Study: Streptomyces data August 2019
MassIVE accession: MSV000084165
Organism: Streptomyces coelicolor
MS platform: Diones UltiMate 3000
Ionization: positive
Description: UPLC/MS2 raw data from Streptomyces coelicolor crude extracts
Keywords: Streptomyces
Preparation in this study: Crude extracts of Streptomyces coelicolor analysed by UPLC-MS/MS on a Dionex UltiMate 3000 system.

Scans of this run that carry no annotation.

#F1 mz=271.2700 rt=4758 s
Tall (> 40 %)	57.0709 63.9096 69.0709 71.0866 83.0864 95.0864 103.0760 111.0095 117.0915 173.1323 198.1796
Medium (10–40 %)	55.0555

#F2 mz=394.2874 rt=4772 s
Tall (> 40 %)	394.2859
Medium (10–40 %)	362.2213 380.2345
Short (≤ 10 %)	83.0339 125.0564 210.8076 235.7559 334.2296 379.2661

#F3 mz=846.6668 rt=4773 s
Tall (> 40 %)	611.4684 846.6612
Medium (10–40 %)	814.6398
Short (≤ 10 %)	470.3072 483.3131 610.4578

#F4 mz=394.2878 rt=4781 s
Tall (> 40 %)	380.2336 394.2870
Medium (10–40 %)	334.2281 362.2227
Short (≤ 10 %)	144.0439 202.9321 238.0986 376.3175

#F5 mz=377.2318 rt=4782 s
Tall (> 40 %)	57.0710 156.1385
Medium (10–40 %)	100.0764

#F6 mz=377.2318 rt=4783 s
Tall (> 40 %)	57.0710 156.1385
Medium (10–40 %)	100.0763

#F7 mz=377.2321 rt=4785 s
Tall (> 40 %)	57.0710 156.1385
Medium (10–40 %)	100.0763

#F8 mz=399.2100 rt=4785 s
Tall (> 40 %)	399.2110
Medium (10–40 %)	57.0710 329.1798 383.2457

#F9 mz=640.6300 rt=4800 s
Tall (> 40 %)	59.0504 311.2958 356.3536 640.6229
Short (≤ 10 %)	57.0347 312.3271 441.0697 450.0450 559.5954

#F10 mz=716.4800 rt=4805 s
Tall (> 40 %)	309.1338 365.1964
Medium (10–40 %)	219.1748 415.1740 457.1859
Short (≤ 10 %)	471.2399 487.1322 513.2473 569.3107 664.6231

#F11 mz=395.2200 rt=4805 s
Tall (> 40 %)	177.0056 189.0064 331.1815
Medium (10–40 %)	65.9782 114.0642 158.9953 171.0315 173.0115 174.9898 191.0222 195.0684 209.0843 349.1902

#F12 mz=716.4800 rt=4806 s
Tall (> 40 %)	309.1332
Medium (10–40 %)	59.0503 163.1121 365.1964 415.1763 457.1873 513.2462
Short (≤ 10 %)	84.0357 137.1557 141.9921 148.8930 219.1732 371.4345 588.7874

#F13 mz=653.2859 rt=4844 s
Tall (> 40 %)	541.1582 597.2178
Medium (10–40 %)	57.0709 99.0267 329.0974 353.0027 409.0633 485.0953 653.2900
Short (≤ 10 %)	59.0503 273.0344 278.7225 487.0625 636.3796

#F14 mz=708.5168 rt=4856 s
Tall (> 40 %)	495.2658 551.3268
Medium (10–40 %)	59.0503 607.3865
Short (≤ 10 %)	102.0525 164.1058 439.2065 506.3574 603.0139

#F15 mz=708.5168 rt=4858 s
Tall (> 40 %)	495.2677 551.3286
Medium (10–40 %)	439.2059 607.3908
Short (≤ 10 %)	59.0503 179.1865 566.3785 627.7565

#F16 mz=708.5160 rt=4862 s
Tall (> 40 %)	495.2669 551.3292
Medium (10–40 %)	59.0502 439.2033 607.3886
Short (≤ 10 %)	335.1047 335.1843

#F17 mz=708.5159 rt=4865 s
Tall (> 40 %)	495.2649 551.3298
Medium (10–40 %)	59.0504 439.2063 607.3871
Short (≤ 10 %)	201.1805 386.1650 430.8440 487.0984 518.9475 603.4051

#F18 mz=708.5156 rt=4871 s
Tall (> 40 %)	495.2665 551.3295
Medium (10–40 %)	439.2043 607.3898
Short (≤ 10 %)	59.0502 167.8931 176.0056 432.0352

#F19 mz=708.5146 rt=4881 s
Tall (> 40 %)	495.2661 551.3298
Medium (10–40 %)	439.2047 607.3895

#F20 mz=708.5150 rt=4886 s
Tall (> 40 %)	495.2661 551.3301
Medium (10–40 %)	439.2047 607.3911
Short (≤ 10 %)	59.0502 112.9739 112.9963 497.2741

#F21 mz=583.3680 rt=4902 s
Tall (> 40 %)	101.0716
Medium (10–40 %)	59.0615 60.0455
Short (≤ 10 %)	101.1080

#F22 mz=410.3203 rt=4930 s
Tall (> 40 %)	339.2320 395.2947
Medium (10–40 %)	283.1689 354.2549 410.3190
Short (≤ 10 %)	298.1923

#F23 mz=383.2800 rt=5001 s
Tall (> 40 %)	166.0978
Medium (10–40 %)	84.0453 124.0873 137.0950 236.1387 334.2854
Short (≤ 10 %)	81.0708 250.1561 264.1714 304.2761 366.2743

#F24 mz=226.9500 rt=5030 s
Tall (> 40 %)	90.9774
Medium (10–40 %)	186.0766

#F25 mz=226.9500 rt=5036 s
Tall (> 40 %)	90.9774
Medium (10–40 %)	186.0770
Short (≤ 10 %)	200.0936

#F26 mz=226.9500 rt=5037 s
Tall (> 40 %)	90.9775
Medium (10–40 %)	186.0774
Short (≤ 10 %)	159.0666

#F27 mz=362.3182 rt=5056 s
Tall (> 40 %)	362.3163
Medium (10–40 %)	83.0867 95.0865 97.1022 109.1021 321.2903
Short (≤ 10 %)	57.0712 69.0712 81.0708 99.0813 114.9848 123.1173

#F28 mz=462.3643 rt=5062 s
Tall (> 40 %)	143.0164
Medium (10–40 %)	55.0190 115.0223
Short (≤ 10 %)	175.0437

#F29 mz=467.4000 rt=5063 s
Tall (> 40 %)	248.2010 467.3998
Medium (10–40 %)	218.1916 246.1843
Short (≤ 10 %)	220.2057

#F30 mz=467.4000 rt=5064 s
Tall (> 40 %)	248.2011 467.3999
Medium (10–40 %)	246.1857

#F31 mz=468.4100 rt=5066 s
Tall (> 40 %)	248.2015 249.2044
Medium (10–40 %)	246.1857
Short (≤ 10 %)	109.9364 144.0054 247.1884 375.0608

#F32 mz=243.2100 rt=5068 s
Tall (> 40 %)	161.0823 202.1090 220.1196 243.2109
Medium (10–40 %)	179.0934
Short (≤ 10 %)	120.0558 187.1488 200.0938

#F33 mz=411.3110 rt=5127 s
Tall (> 40 %)	166.0978
Medium (10–40 %)	84.0456 124.0875 137.0956 236.1400 362.3162
Short (≤ 10 %)	55.0430 81.0710 95.0864 250.1553

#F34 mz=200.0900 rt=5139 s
Tall (> 40 %)	118.0403 159.0668 160.0745 200.0931
Medium (10–40 %)	66.0348 132.0563 136.0508 173.0825
Short (≤ 10 %)	90.9772 133.0635 146.0715

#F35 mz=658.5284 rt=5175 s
Tall (> 40 %)	57.0710
Medium (10–40 %)	59.0503 497.3823
Short (≤ 10 %)	65.0834 75.9807 98.8569 99.1178 112.9790 283.2494 597.7967

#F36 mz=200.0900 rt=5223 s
Tall (> 40 %)	159.0667 160.0745 200.0931
Medium (10–40 %)	118.0404 132.0560 136.0508 173.0822
Short (≤ 10 %)	66.0347 90.9772 120.0560 122.0717 133.0636

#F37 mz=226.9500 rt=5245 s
Tall (> 40 %)	90.9774
Medium (10–40 %)	186.0776

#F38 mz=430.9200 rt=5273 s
Tall (> 40 %)	90.9773 158.9643
Medium (10–40 %)	226.9521
Short (≤ 10 %)	153.1391 241.0956 275.8805

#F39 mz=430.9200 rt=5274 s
Tall (> 40 %)	90.9774 158.9641
Medium (10–40 %)	226.9521
Short (≤ 10 %)	225.9845

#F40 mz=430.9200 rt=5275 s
Tall (> 40 %)	90.9774 158.9643
Medium (10–40 %)	226.9514

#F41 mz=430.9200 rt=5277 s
Tall (> 40 %)	90.9774 158.9643
Medium (10–40 %)	226.9518

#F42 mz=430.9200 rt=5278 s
Tall (> 40 %)	90.9774 158.9643
Medium (10–40 %)	226.9517

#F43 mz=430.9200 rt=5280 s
Tall (> 40 %)	90.9774 158.9643 226.9517

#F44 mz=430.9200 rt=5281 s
Tall (> 40 %)	90.9774 158.9643
Medium (10–40 %)	226.9517

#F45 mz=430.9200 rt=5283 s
Tall (> 40 %)	90.9774 158.9642
Medium (10–40 %)	226.9516

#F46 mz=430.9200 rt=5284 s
Tall (> 40 %)	90.9774 158.9644
Medium (10–40 %)	226.9517

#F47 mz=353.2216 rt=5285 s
Tall (> 40 %)	230.1403
Medium (10–40 %)	90.9775 124.0873
Short (≤ 10 %)	80.9487 148.0875 158.9644

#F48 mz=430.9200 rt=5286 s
Tall (> 40 %)	90.9774 158.9643
Medium (10–40 %)	226.9516

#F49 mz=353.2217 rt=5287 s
Tall (> 40 %)	230.1403
Medium (10–40 %)	90.9774 124.0878
Short (≤ 10 %)	80.9486

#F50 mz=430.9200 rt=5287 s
Tall (> 40 %)	90.9774 158.9643
Medium (10–40 %)	226.9514

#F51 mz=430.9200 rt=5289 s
Tall (> 40 %)	90.9775 158.9642
Medium (10–40 %)	226.9511

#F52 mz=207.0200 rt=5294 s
Tall (> 40 %)	115.9646 133.9749
Medium (10–40 %)	165.1137 184.0017
Short (≤ 10 %)	142.9752 156.9909 165.9911 166.0974

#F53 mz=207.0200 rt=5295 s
Tall (> 40 %)	115.9646 133.9749
Medium (10–40 %)	165.1137 184.0018
Short (≤ 10 %)	142.9752 156.9909 165.9911

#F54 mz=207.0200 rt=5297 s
Tall (> 40 %)	115.9645 133.9749
Medium (10–40 %)	165.1136 184.0018
Short (≤ 10 %)	156.9907 165.9911

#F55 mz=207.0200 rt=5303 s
Tall (> 40 %)	115.9645 133.9749
Medium (10–40 %)	165.1137 184.0019
Short (≤ 10 %)	83.0612 124.0874 148.0870 156.9904 165.9909 166.0980

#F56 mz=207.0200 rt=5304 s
Tall (> 40 %)	115.9645 133.9749
Medium (10–40 %)	165.1137 165.9911 184.0018
Short (≤ 10 %)	83.0613 124.0876 142.9756 148.0873 156.9910 166.0978

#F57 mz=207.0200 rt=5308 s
Tall (> 40 %)	115.9646 133.9749 165.1137
Medium (10–40 %)	166.0980 184.0015
Short (≤ 10 %)	124.0873 148.0875 165.9915

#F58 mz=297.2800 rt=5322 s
Tall (> 40 %)	232.9283 250.9389
Medium (10–40 %)	204.9336 214.9173 222.9434
Short (≤ 10 %)	84.9606 176.9387 186.9229

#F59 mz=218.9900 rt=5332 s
Tall (> 40 %)	172.9526 190.9631
Medium (10–40 %)	154.9419
Short (≤ 10 %)	136.9317 195.9681

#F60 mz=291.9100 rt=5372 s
Tall (> 40 %)	268.8910
Medium (10–40 %)	250.8806 286.8995
